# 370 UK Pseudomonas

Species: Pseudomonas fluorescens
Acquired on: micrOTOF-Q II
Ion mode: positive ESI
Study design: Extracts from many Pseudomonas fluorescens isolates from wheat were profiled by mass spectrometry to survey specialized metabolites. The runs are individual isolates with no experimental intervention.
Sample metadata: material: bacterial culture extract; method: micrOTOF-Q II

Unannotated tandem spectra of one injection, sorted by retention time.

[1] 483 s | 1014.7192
masses = [1012.711,1014.729,952.696,954.705,406.186,388.184,840.556,446.184,955.721,349.127]
heights = [999,840,121,119,99,85,85,75,74,69]

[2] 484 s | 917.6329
masses = [917.645,857.620,914.679,351.114,745.497,915.680,333.102,858.624,305.108,746.500]
heights = [999,166,118,114,102,82,64,63,50,43]

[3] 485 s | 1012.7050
masses = [1012.717,954.709,952.701,953.698,842.576,406.194,349.135,955.721,957.674,902.594]
heights = [999,221,178,118,97,93,78,74,63,63]

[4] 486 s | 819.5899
masses = [817.592,707.476,705.464,815.579,816.088,708.484,706.470,816.598,595.352,782.559]
heights = [999,406,306,242,143,139,137,120,119,99]

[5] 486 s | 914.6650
masses = [914.677,857.622,351.113,745.497,858.627,333.103,305.107,912.664,805.517,633.368]
heights = [999,824,467,455,442,352,306,302,284,202]

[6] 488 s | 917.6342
masses = [917.630,857.607,351.106,858.613,333.097,745.486,914.661,305.100,915.664,805.503]
heights = [999,147,129,97,83,76,76,56,51,47]

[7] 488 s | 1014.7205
masses = [1014.714,1012.700,349.127,954.695,406.186,957.659,303.120,285.112,952.679,840.556]
heights = [999,641,321,157,131,118,108,107,103,100]

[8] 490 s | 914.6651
masses = [914.667,857.611,351.109,745.483,333.098,293.174,912.648,858.609,805.503,287.090]
heights = [999,890,806,756,535,491,428,393,349,324]

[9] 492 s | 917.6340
masses = [917.626,351.105,857.609,305.100,333.096,914.659,745.480,858.614,311.111,293.168]
heights = [999,157,101,92,87,78,65,58,51,51]

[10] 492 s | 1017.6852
masses = [1017.681,1015.720,1014.715,349.128,1013.708,331.116,367.138,303.122,285.110,350.128]
heights = [999,479,437,344,192,162,119,115,84,80]

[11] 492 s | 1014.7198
masses = [1014.712,1012.697,349.126,303.124,954.696,406.188,367.134,957.658,331.121,958.663]
heights = [999,481,407,194,176,129,127,104,98,93]

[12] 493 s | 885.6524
masses = [885.650,773.520,774.523]
heights = [999,116,55]

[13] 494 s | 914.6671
masses = [857.605,351.110,914.658,305.105,912.660,745.481,333.098,293.171,911.662,287.090]
heights = [999,873,792,757,689,626,580,554,448,428]

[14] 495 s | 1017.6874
masses = [1017.685,1015.719,1014.720,349.126,1013.708,367.137,331.120,321.135,954.704,303.123]
heights = [999,578,531,265,144,141,101,95,86,80]

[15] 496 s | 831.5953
masses = [831.591,719.467,720.471,607.339,608.342,589.330,721.470,265.071]
heights = [999,288,95,84,54,36,34,29]

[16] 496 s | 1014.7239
masses = [1014.720,1012.701,349.126,303.125,367.135,406.185,331.116,342.168,955.690,350.130]
heights = [999,392,376,162,133,99,92,90,83,72]

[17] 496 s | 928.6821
masses = [928.677,926.662,814.540,816.559,868.651,815.546,817.550,702.411,757.545,869.670]
heights = [999,936,139,127,82,77,68,63,63,52]

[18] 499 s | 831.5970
masses = [831.599,719.474,720.477,607.346,608.345,495.227,589.341,533.272,721.478,663.418]
heights = [999,216,87,68,40,25,23,23,22,13]

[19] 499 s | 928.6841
masses = [928.689,926.675,814.552,816.565,323.117,702.422,868.668,756.552,871.628,759.504]
heights = [999,988,109,98,79,73,69,64,64,61]

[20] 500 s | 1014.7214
masses = [1014.727,1012.712,349.131,954.702,303.129,952.693,331.123,406.193,957.677,1010.739]
heights = [999,438,258,112,89,89,88,87,86,80]

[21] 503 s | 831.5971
masses = [831.603,719.477,720.483,607.351,721.486,608.355,589.340,663.415,775.542,477.215]
heights = [999,184,72,71,26,19,19,17,16,14]

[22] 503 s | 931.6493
masses = [931.655,928.691,929.695,323.118,305.108,871.631,927.686,872.640,868.662,759.508]
heights = [999,470,391,171,164,137,116,93,81,74]

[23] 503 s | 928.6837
masses = [928.693,926.680,323.116,925.700,305.104,756.545,871.632,868.669,759.510,869.671]
heights = [999,587,264,175,152,141,120,113,108,103]

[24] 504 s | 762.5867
masses = [762.594,650.463,538.339,494.345,306.140,651.477,362.201,418.263,606.479,760.547]
heights = [999,123,106,90,74,72,63,56,54,51]

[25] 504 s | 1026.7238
masses = [1026.729,418.189,966.711,372.185,967.721,400.177,354.175,854.582,326.174,855.584]
heights = [999,212,111,110,83,78,76,57,44,42]

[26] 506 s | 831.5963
masses = [831.602,719.473,607.351,720.480,721.486,495.222,533.278,608.354,663.416,589.340]
heights = [999,179,74,74,26,26,23,18,17,17]

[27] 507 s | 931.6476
masses = [931.656,928.688,929.693,323.115,305.104,871.635,927.680,869.669,277.108,362.159]
heights = [999,511,377,248,213,136,84,83,75,74]

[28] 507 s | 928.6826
masses = [928.689,926.680,323.116,305.103,871.629,925.695,868.665,759.512,756.541,362.165]
heights = [999,303,231,161,157,149,136,92,85,80]

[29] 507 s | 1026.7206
masses = [1026.726,418.186,354.171,966.702,854.582,400.181,372.185,967.709,419.195,906.689]
heights = [999,139,88,87,67,67,52,45,34,32]

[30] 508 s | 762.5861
masses = [762.592,650.466,538.339,306.138,418.262,651.471,380.212,362.194,262.142,494.344]
heights = [999,167,153,134,102,101,96,77,68,64]

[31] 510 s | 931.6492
masses = [931.657,928.692,323.117,305.105,929.694,871.638,259.099,872.641,759.509,287.094]
heights = [999,260,235,215,213,115,85,75,69,65]

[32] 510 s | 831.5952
masses = [831.603,719.473,720.481,607.347,721.490,645.404,775.548,533.273,589.334,608.354]
heights = [999,157,88,53,26,24,23,22,16,16]

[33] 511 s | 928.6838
masses = [928.692,323.118,926.679,305.106,871.637,259.100,868.668,759.503,277.113,925.700]
heights = [999,360,272,271,205,195,163,157,155,124]

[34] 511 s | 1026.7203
masses = [1026.734,418.189,966.706,400.179,354.179,372.183,854.578,967.719,855.596,382.178]
heights = [999,175,144,97,79,75,63,60,50,46]

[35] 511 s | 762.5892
masses = [762.597,650.463,380.213,538.342,492.336,539.340,494.350,651.477,260.131,362.207]
heights = [999,120,89,85,73,72,64,58,56,55]

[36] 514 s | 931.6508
masses = [931.657,323.115,928.687,929.693,305.105,277.110,871.631,259.100,759.505,872.637]
heights = [999,333,253,252,193,118,105,97,77,62]

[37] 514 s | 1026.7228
masses = [1026.729,418.194,400.179,966.706,354.171,372.182,854.576,967.712,382.165,419.198]
heights = [999,161,114,103,101,87,82,68,52,41]

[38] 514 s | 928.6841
masses = [928.690,323.117,926.675,305.104,871.629,259.101,277.110,868.665,362.164,759.506]
heights = [999,432,302,252,233,181,158,131,122,117]

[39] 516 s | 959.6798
masses = [959.684,847.566,735.431,848.559,956.646,957.623,829.568]
heights = [999,92,83,68,54,50,46]

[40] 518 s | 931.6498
masses = [931.653,929.690,928.688,305.103,323.115,277.111,871.638,259.095,287.095,362.160]
heights = [999,601,595,288,277,147,107,104,95,95]

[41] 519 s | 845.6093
masses = [845.616,842.648,843.648,733.495,730.527,621.365,561.345,734.493,731.527,841.642]
heights = [999,322,280,119,81,68,58,50,44,39]

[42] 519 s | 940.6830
masses = [940.688,374.162,880.666,328.159,768.540,302.177,881.671,769.546,284.168,828.559]
heights = [999,122,119,109,103,97,88,80,69,65]

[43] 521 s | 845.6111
masses = [845.615,842.647,843.655,733.490,730.527,621.360,618.396,734.498,561.343,673.471]
heights = [999,429,268,107,107,80,63,57,56,53]

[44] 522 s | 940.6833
masses = [940.687,374.162,880.664,768.540,828.564,881.665,328.155,829.576,302.178,656.417]
heights = [999,176,135,106,75,70,64,54,54,51]

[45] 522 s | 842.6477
masses = [842.650,733.488,730.529,840.631,279.088,785.594,561.342,618.398,731.536,673.464]
heights = [999,182,180,140,125,86,85,84,71,63]

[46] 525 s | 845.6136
masses = [845.620,842.653,673.472,785.597,279.090,733.492,843.659,786.602,561.344,621.366]
heights = [999,101,80,78,77,77,72,52,47,39]

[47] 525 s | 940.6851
masses = [940.692,374.163,880.669,768.547,881.677,769.551,328.159,828.567,375.167,302.179]
heights = [999,153,97,94,75,60,59,53,40,39]

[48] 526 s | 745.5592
masses = [745.563,633.440,521.310,634.443,409.188,522.320,743.576,744.053,709.394]
heights = [999,185,156,83,78,45,32,29,25]

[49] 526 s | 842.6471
masses = [842.655,673.470,279.089,785.596,733.493,561.345,730.530,297.102,840.640,786.600]
heights = [999,597,563,563,460,351,260,211,188,158]

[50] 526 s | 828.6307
masses = [828.639,391.284,392.284,575.434,826.582,827.074]
heights = [999,626,171,114,100,50]

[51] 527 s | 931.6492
masses = [931.654,323.116,287.095,305.108,324.122,259.098,928.687,277.108,759.512,929.691]
heights = [999,427,208,199,130,126,121,118,105,88]

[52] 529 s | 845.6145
masses = [845.622,279.090,673.472,842.653,785.598,733.494,561.345,297.100,843.658,674.473]
heights = [999,121,85,82,73,55,50,50,49,40]

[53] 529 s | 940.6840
masses = [940.694,374.163,768.544,880.670,881.671,828.568,769.545,375.171,656.421,328.155]
heights = [999,154,127,124,82,74,53,47,44,40]

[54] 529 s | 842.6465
masses = [842.656,279.090,673.473,785.597,733.492,561.345,297.101,730.529,621.368,840.640]
heights = [999,562,540,523,366,309,272,222,188,169]

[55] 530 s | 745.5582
masses = [745.564,633.435,635.455,743.580,521.311,634.440,636.456,744.039,523.321]
heights = [999,287,182,159,132,85,57,55,54]

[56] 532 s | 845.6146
masses = [845.619,279.089,673.469,842.651,785.595,843.656,733.491,561.341,297.100,786.598]
heights = [999,104,98,90,89,62,58,56,54,40]

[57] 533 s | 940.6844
masses = [940.689,880.667,374.163,768.545,828.568,656.415,881.672,769.544,282.151,300.159]
heights = [999,154,136,108,71,63,60,42,36,34]

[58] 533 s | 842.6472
masses = [842.654,279.088,785.596,673.467,297.098,561.342,733.490,840.635,786.600,730.527]
heights = [999,815,634,579,474,395,352,270,167,159]

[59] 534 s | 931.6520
masses = [931.661,323.115,305.107,287.092,259.097,872.651,871.633,928.678,929.665,324.116]
heights = [999,409,286,245,157,145,139,133,124,90]

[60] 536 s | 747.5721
masses = [747.573,745.560,633.442,635.456,521.310,709.388,523.330,524.325,409.184,634.451]
heights = [999,542,220,180,139,130,102,80,80,79]
